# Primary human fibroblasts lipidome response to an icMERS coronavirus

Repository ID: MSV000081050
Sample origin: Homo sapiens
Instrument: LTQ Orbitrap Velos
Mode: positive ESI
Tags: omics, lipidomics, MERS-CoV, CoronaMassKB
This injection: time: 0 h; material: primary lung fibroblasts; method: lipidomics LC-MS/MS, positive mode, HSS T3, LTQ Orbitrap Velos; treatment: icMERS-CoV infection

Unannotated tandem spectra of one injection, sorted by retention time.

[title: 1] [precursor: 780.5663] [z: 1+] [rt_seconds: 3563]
No.;mass/charge;rel. int.
1;184.0208;6
2;364.2847;9
3;365.4445;9
4;387.4069;11
5;388.3837;19
6;390.4070;10
7;391.3943;11
8;392.4082;33
9;393.4122;43
10;394.4045;21
11;416.4753;4
12;419.3972;7
13;637.7444;4
14;638.7387;13
15;639.7352;100
16;721.7031;11
17;761.7708;9
18;762.7568;15

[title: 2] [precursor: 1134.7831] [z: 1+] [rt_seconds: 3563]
No.;mass/charge;rel. int.
1;612.6738;4
2;630.7349;68
3;648.7280;10
4;792.8680;9
5;810.7997;5
6;954.8607;15
7;972.1823;4
8;972.9211;8
9;1116.9342;100

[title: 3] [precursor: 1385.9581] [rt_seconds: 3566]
No.;mass/charge;rel. int.
1;547.5149;20
2;697.2765;7
3;723.5727;4
4;760.7665;19
5;782.7484;6
6;787.5107;7
7;789.0128;4
8;862.8649;11
9;865.7389;13
10;1021.0588;100
11;1021.9669;23
12;1157.0876;20
13;1182.9232;58
14;1183.8555;89
15;1328.0599;25
16;1343.5702;29
17;1368.4410;16

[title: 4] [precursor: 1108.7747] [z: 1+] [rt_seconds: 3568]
No.;mass/charge;rel. int.
1;264.3123;5
2;586.7472;3
3;604.7439;68
4;622.7570;12
5;766.8421;10
6;784.8850;3
7;928.8984;21
8;946.7732;18
9;1090.9441;100

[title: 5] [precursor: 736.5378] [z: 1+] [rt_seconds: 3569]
No.;mass/charge;rel. int.
1;184.0734;100
2;185.0768;25
3;186.0776;8
4;294.3153;14
5;295.3186;16

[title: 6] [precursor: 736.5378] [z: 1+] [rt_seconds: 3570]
No.;mass/charge;rel. int.
1;184.0056;100
2;185.0158;26
3;186.0204;6
4;295.3530;14
5;607.6650;3
6;663.5327;43

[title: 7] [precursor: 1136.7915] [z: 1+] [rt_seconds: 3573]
No.;mass/charge;rel. int.
1;264.2824;3
2;630.7157;16
3;631.7243;34
4;632.6967;34
5;648.8043;3
6;649.9162;4
7;650.7992;6
8;794.8613;8
9;955.8348;6
10;956.8200;12
11;973.7588;4
12;974.8159;10
13;1118.9337;100

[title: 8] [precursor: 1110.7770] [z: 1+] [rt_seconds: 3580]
No.;mass/charge;rel. int.
1;604.8619;19
2;605.7490;29
3;606.7327;38
4;623.7498;3
5;766.9057;4
6;768.8723;5
7;786.5226;4
8;930.9490;16
9;948.8900;8
10;1092.8962;100
11;1093.6873;6

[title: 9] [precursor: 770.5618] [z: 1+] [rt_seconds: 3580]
No.;mass/charge;rel. int.
1;95.0853;3
2;124.9999;4
3;184.0735;100
4;341.3054;16
5;629.5506;20

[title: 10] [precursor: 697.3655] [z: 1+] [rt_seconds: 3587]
No.;mass/charge;rel. int.
1;305.3383;18
2;323.3299;100
3;340.0423;25
4;678.8289;5
5;680.2961;76

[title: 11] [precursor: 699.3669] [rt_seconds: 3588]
No.;mass/charge;rel. int.
1;305.3807;9
2;323.3488;61
3;324.3925;23
4;325.4001;31
5;340.1765;8
6;341.1122;7
7;342.0435;12
8;680.8439;6
9;682.2974;100

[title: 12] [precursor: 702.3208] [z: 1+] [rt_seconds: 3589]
No.;mass/charge;rel. int.
1;311.2458;3
2;339.2870;23
3;364.2898;100
4;390.2914;13
5;392.2968;17
6;684.6599;19
7;702.3283;41

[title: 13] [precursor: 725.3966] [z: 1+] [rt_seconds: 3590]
No.;mass/charge;rel. int.
1;361.3718;14
2;362.3073;9
3;364.3452;41
4;365.3309;27
5;386.3010;7
6;599.8647;9
7;600.6811;69
8;601.6262;31
9;605.6895;17
10;627.6777;100
11;665.6442;11
12;666.6274;59
13;669.6770;9
14;681.6368;62
15;682.6238;35
16;706.7932;9
17;707.6618;22
18;708.6597;7

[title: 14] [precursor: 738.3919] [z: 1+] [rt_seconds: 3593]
No.;mass/charge;rel. int.
1;184.1134;16
2;185.1041;5
3;186.0969;5
4;361.4125;23
5;378.3423;100
6;400.3926;8
7;482.4881;5
8;575.6960;5
9;597.6080;13
10;613.6505;15
11;614.6266;58
12;663.5944;11
13;665.7887;5
14;677.9110;5
15;679.6285;14
16;695.6549;73
17;720.5133;24
18;721.6023;9

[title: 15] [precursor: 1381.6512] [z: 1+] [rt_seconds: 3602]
No.;mass/charge;rel. int.
1;170.1456;34
2;184.0736;65
3;289.9051;33
4;360.3243;40
5;399.4672;35
6;408.8969;34
7;489.8266;33
8;640.3327;40
9;727.7220;39
10;763.3998;33
11;776.5032;34
12;793.6960;34
13;1015.7593;100
14;1135.4226;36
15;1144.2887;39
16;1171.5431;39
17;1308.7515;41
18;1334.9237;35

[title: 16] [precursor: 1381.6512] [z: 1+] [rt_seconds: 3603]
No.;mass/charge;rel. int.
1;594.5190;9
2;782.9325;12
3;783.7034;13
4;796.6122;9
5;812.8354;25
6;813.7617;38
7;814.9801;17
8;830.5757;6
9;1014.8755;11
10;1015.8217;100
11;1016.8943;38
12;1106.9969;14
13;1167.0149;6
14;1169.9417;6
15;1177.9708;24
16;1178.9055;12
17;1364.1268;15
18;1364.8143;13

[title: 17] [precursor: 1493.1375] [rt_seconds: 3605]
No.;mass/charge;rel. int.
1;605.6268;100
2;606.6482;76
3;718.7253;9
4;719.6642;10
5;732.7460;9
6;733.7537;6
7;745.4333;4
8;746.6544;52
9;747.6251;53
10;760.7543;9
11;761.8105;8
12;774.7970;12
13;775.7804;8

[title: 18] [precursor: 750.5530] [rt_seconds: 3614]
No.;mass/charge;rel. int.
1;146.9818;3
2;184.0733;100
3;185.0769;24
4;186.0775;11
5;626.5211;3
6;707.5008;3

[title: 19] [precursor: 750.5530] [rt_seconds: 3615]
No.;mass/charge;rel. int.
1;183.9824;100
2;185.0194;18
3;186.0015;6
4;364.3062;11
5;387.3782;4
6;390.3462;9
7;392.4418;3
8;607.6650;18
9;608.6822;12
10;609.6561;42
11;625.6102;16
12;626.5936;20
13;707.6594;11
14;732.7264;5

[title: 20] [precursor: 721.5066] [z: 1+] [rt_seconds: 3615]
No.;mass/charge;rel. int.
1;124.9997;3
2;184.0733;100
3;185.0768;17
4;186.0775;7
5;371.0466;86
6;580.5386;3

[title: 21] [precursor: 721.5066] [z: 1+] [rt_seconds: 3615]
No.;mass/charge;rel. int.
1;184.0132;35
2;184.9975;6
3;371.1078;100
4;580.6334;19

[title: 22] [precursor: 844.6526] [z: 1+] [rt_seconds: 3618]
No.;mass/charge;rel. int.
1;184.0000;22
2;659.6766;100
3;703.7567;14
4;721.5859;6
5;784.6848;10
6;785.6567;59
7;786.6938;27
8;801.6796;12
9;826.8681;6

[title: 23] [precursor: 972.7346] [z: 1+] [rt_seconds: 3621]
No.;mass/charge;rel. int.
1;108.9654;18
2;184.0735;100
3;245.9381;16
4;306.8652;21
5;386.6526;17
6;417.7353;18
7;500.0594;17
8;555.1715;17
9;585.9969;17
10;591.6575;19
11;929.4734;18

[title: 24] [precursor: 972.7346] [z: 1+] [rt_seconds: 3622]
No.;mass/charge;rel. int.
1;630.7245;69
2;648.7528;14
3;792.8997;4
4;810.9458;5
5;954.8368;100

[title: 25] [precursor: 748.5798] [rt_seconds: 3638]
No.;mass/charge;rel. int.
1;184.0078;54
2;605.7014;9
3;606.7917;22
4;607.6763;100

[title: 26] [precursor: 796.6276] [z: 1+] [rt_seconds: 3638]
No.;mass/charge;rel. int.
1;184.0154;59
2;184.9470;3
3;613.6343;11
4;655.6353;100
5;737.5793;57

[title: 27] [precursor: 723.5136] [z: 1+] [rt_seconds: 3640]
No.;mass/charge;rel. int.
1;146.9818;27
2;184.0735;100
3;185.0769;32
4;186.0778;17
5;577.5199;12
6;598.5529;12
7;599.4988;10
8;599.5541;8

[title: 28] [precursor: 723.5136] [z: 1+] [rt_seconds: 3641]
No.;mass/charge;rel. int.
1;183.9673;53
2;184.9932;16
3;185.9955;8
4;577.7352;6
5;598.6448;25
6;599.5696;100
7;663.4492;6
8;664.5236;21
9;665.6484;4
10;667.6453;5
11;677.7881;4
12;678.6038;8
13;704.6817;4
14;705.7426;11
15;706.5900;7

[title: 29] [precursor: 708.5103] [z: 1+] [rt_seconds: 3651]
No.;mass/charge;rel. int.
1;146.9818;7
2;184.0733;38
3;185.0769;8
4;186.0775;3
5;439.2021;5
6;495.2651;68
7;551.3280;100
8;607.3903;55
9;663.4526;12

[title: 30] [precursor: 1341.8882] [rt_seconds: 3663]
No.;mass/charge;rel. int.
1;405.4258;12
2;645.7853;12
3;650.8694;11
4;775.8611;26
5;782.1992;12
6;808.9339;10
7;849.6504;12
8;956.8062;13
9;957.8210;11
10;958.9587;34
11;976.7642;13
12;1119.9406;15
13;1120.8348;59
14;1121.5065;16
15;1138.6998;20
16;1171.9496;16
17;1179.7617;100
18;1324.0601;51

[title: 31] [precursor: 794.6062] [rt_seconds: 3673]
No.;mass/charge;rel. int.
1;183.9686;100
2;526.3729;10
3;614.7649;6
4;639.6297;5
5;653.6467;21
6;734.6041;10
7;735.5924;34
8;751.6042;5

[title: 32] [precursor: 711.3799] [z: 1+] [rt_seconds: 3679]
No.;mass/charge;rel. int.
1;319.3477;21
2;337.3285;100
3;340.0360;29
4;564.6602;26
5;565.6677;8
6;586.5749;21
7;587.6653;7
8;665.6535;4
9;666.5925;7
10;692.5161;7
11;693.6066;20
12;694.4612;63

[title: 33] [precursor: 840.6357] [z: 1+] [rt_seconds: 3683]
No.;mass/charge;rel. int.
1;183.9841;100
2;184.9736;24
3;185.9820;9
4;655.6572;49
5;781.6301;9
6;793.7333;3

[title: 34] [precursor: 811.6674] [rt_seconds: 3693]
No.;mass/charge;rel. int.
1;184.0190;100
2;627.6545;8
3;628.6065;6
4;751.6191;55
5;752.6252;30
6;793.7957;28

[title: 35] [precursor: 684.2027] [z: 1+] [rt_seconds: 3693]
No.;mass/charge;rel. int.
1;147.0658;6
2;149.0450;36
3;207.0327;8
4;221.0847;49
5;223.0639;7
6;225.0433;37
7;239.0952;18
8;266.9993;8
9;281.0514;19
10;285.0099;26
11;299.0621;17
12;341.0180;100
13;355.0705;68
14;359.0288;100
15;400.9851;18
16;418.9956;6
17;429.0888;34
18;475.0039;7

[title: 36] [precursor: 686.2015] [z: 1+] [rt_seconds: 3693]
No.;mass/charge;rel. int.
1;149.0449;99
2;221.0845;75
3;223.0796;24
4;225.0433;75
5;239.0952;29
6;281.0513;28
7;285.0099;49
8;287.0069;32
9;299.0620;24
10;341.0178;97
11;342.0183;55
12;343.0160;97
13;355.0704;34
14;357.0680;38
15;359.0287;93
16;360.0291;52
17;361.0263;100
18;402.9830;25

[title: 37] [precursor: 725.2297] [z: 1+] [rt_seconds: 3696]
No.;mass/charge;rel. int.
1;184.0985;8
2;184.9859;5
3;361.3401;5
4;362.3694;7
5;364.2691;31
6;365.3302;9
7;459.3488;4
8;515.4279;3
9;579.3163;15
10;600.6230;32
11;601.6378;100
12;627.7528;10
13;666.5286;38
14;669.6579;14
15;681.5537;11
16;706.6732;11
17;707.6774;18
18;708.5841;4

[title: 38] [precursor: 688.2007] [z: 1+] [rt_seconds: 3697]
No.;mass/charge;rel. int.
1;149.0448;49
2;221.0844;45
3;223.0807;41
4;225.0432;33
5;341.0171;33
6;342.0178;37
7;343.0154;100
8;344.0156;42
9;345.0138;41
10;357.0679;84
11;358.0683;32
12;359.0327;36
13;360.0291;39
14;361.0262;99
15;362.0266;44
16;363.0238;42
17;431.0867;41
18;433.0850;31

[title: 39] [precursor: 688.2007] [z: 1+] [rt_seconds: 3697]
No.;mass/charge;rel. int.
1;341.1580;7
2;342.1588;8
3;343.0413;13
4;344.0755;5
5;345.0004;6
6;355.0835;7
7;356.1007;8
8;357.0717;23
9;358.0827;10
10;359.0698;11
11;361.0329;5
12;429.1509;14
13;430.1684;28
14;431.1461;100
15;432.1164;58
16;433.1096;85
17;670.9902;6
18;671.7761;11

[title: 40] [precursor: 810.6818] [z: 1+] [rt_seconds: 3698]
No.;mass/charge;rel. int.
1;124.9996;3
2;146.9817;26
3;184.0733;100
4;264.2684;5
5;605.5504;13
6;627.5311;18
7;751.5238;5

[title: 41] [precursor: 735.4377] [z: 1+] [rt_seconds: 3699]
No.;mass/charge;rel. int.
1;184.0020;100
2;184.9788;21
3;186.0731;6
4;322.0333;20
5;323.0053;7
6;361.4212;12
7;379.4243;30
8;380.3986;86
9;589.6360;9
10;590.6741;4
11;611.6075;9
12;612.7205;8
13;717.8911;7
14;719.2652;53

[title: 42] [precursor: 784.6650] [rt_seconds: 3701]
No.;mass/charge;rel. int.
1;146.9818;25
2;184.0734;100
3;264.2686;9
4;579.5347;13
5;601.5162;22
6;725.5068;16

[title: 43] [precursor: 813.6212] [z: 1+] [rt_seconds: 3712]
No.;mass/charge;rel. int.
1;184.0353;100
2;185.0277;12
3;629.6847;6
4;752.7298;6
5;753.6913;40
6;754.6713;10
7;794.7262;5
8;795.8205;4

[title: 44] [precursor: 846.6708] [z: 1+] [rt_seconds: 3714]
No.;mass/charge;rel. int.
1;183.9803;16
2;399.2787;3
3;661.6418;100
4;663.6354;5
5;705.7299;12
6;723.6532;7
7;786.6906;7
8;787.6165;54
9;788.6567;44
10;803.6183;12
11;828.8307;6

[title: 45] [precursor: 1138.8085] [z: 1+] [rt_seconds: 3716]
No.;mass/charge;rel. int.
1;632.7240;19
2;633.7297;35
3;634.7126;32
4;651.8235;5
5;652.6922;3
6;795.7607;3
7;796.7620;8
8;813.7946;3
9;814.7421;4
10;958.8103;16
11;976.0897;6
12;976.9081;13
13;1120.8391;100

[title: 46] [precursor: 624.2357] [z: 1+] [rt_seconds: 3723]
No.;mass/charge;rel. int.
1;147.0657;6
2;149.0450;41
3;167.0556;6
4;207.0325;14
5;209.0116;4
6;221.0846;100
7;225.0432;68
8;239.0952;38
9;281.0513;29
10;295.1032;39
11;299.0620;26
12;313.1140;4
13;341.0179;3
14;355.0705;9
15;369.1220;11

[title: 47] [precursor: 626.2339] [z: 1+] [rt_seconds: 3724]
No.;mass/charge;rel. int.
1;149.0448;50
2;207.0325;14
3;221.0843;100
4;222.0850;29
5;223.0810;40
6;225.0430;71
7;226.0432;19
8;227.0393;30
9;239.0950;39
10;240.0953;12
11;241.0915;14
12;281.0511;22
13;283.0482;16
14;295.1029;28
15;296.1037;13
16;297.1004;21
17;299.0617;18
18;301.0591;16

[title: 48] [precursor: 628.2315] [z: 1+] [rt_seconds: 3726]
No.;mass/charge;rel. int.
1;221.0789;24
2;222.0876;16
3;223.0825;31
4;224.0745;9
5;295.1294;15
6;296.1414;14
7;297.1219;39
8;298.1263;14
9;299.1967;11
10;341.3748;44
11;370.2139;12
12;371.2159;37
13;372.1740;21
14;373.1807;22
15;445.1996;9
16;447.2224;10
17;610.1976;30
18;611.2365;100

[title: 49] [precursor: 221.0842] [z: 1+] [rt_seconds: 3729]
No.;mass/charge;rel. int.
1;72.9585;100
2;91.0054;6
3;105.0532;7
4;111.1433;4
5;114.1377;3
6;116.9718;36
7;121.1154;4
8;143.1434;5
9;144.1266;6
10;151.0942;6
11;165.1288;17
12;175.1461;9
13;178.9764;3
14;203.1183;54
15;204.0916;10
16;205.0829;15
17;207.0768;23
18;209.1166;6

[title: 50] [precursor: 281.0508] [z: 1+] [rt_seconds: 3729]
No.;mass/charge;rel. int.
1;137.1074;15
2;165.2013;8
3;169.1044;9
4;179.2148;9
5;193.2291;9
6;207.1654;22
7;211.2249;14
8;221.1011;47
9;223.2625;11
10;225.2849;12
11;239.1191;27
12;245.2919;51
13;262.0671;8
14;263.2315;100
15;264.2725;20
16;265.2508;21
17;267.1727;36
18;269.1643;8

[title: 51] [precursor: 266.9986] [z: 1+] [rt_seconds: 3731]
No.;mass/charge;rel. int.
1;223.9782;28
2;224.9789;100

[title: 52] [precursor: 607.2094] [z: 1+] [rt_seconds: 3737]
No.;mass/charge;rel. int.
1;265.2302;5
2;266.2542;5
3;495.3219;10
4;551.3812;100
5;588.6629;25
6;589.6396;17

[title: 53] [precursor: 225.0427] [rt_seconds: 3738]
No.;mass/charge;rel. int.
1;123.1199;8
2;151.1171;8
3;165.1761;5
4;179.1664;4
5;181.1413;5
6;184.0087;8
7;189.0938;6
8;207.2189;45
9;208.0587;5
10;209.0037;100
11;210.8528;9

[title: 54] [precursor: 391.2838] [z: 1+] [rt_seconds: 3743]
No.;mass/charge;rel. int.
1;71.0932;11
2;113.0616;26
3;148.9790;92
4;166.9826;19
5;261.0407;15
6;279.1519;100

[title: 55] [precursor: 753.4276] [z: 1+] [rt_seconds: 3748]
No.;mass/charge;rel. int.
1;361.2750;17
2;362.3012;10
3;364.2964;6
4;365.3722;5
5;392.3384;59
6;393.3189;37
7;414.2825;13
8;459.3307;5
9;606.6832;6
10;612.6434;8
11;627.6333;9
12;628.6241;100
13;629.6132;39
14;694.5634;7
15;709.5787;96
16;710.6090;50
17;734.6866;11
18;735.6765;19

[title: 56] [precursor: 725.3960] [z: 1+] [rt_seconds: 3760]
No.;mass/charge;rel. int.
1;333.3539;25
2;340.0316;26
3;351.3912;100
4;707.7454;13
5;708.4353;44

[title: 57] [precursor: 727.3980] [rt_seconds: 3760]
No.;mass/charge;rel. int.
1;333.3791;20
2;334.3816;14
3;340.0852;22
4;341.0894;17
5;342.0067;30
6;350.3825;11
7;351.4153;100
8;352.3886;50
9;353.4226;79
10;552.5773;4
11;668.6806;4
12;708.4661;10
13;709.9261;45
14;710.5571;93

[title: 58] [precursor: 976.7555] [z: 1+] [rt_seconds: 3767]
No.;mass/charge;rel. int.
1;632.8539;11
2;633.8308;19
3;634.8082;40
4;651.8268;6
5;652.6990;14
6;796.7708;5
7;815.0888;3
8;916.8090;3
9;958.8988;100

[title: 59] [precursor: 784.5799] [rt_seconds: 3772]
No.;mass/charge;rel. int.
1;184.0405;14
2;601.6660;17
3;643.7330;8
4;724.7561;16
5;725.6691;100

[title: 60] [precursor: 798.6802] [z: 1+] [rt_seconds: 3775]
No.;mass/charge;rel. int.
1;183.9831;92
2;185.0055;16
3;185.9957;5
4;618.6815;23
5;636.6326;7
6;656.7541;4
7;657.6662;66
8;738.6620;14
9;739.6548;31
10;754.6467;6
11;755.5693;10
12;780.7099;100
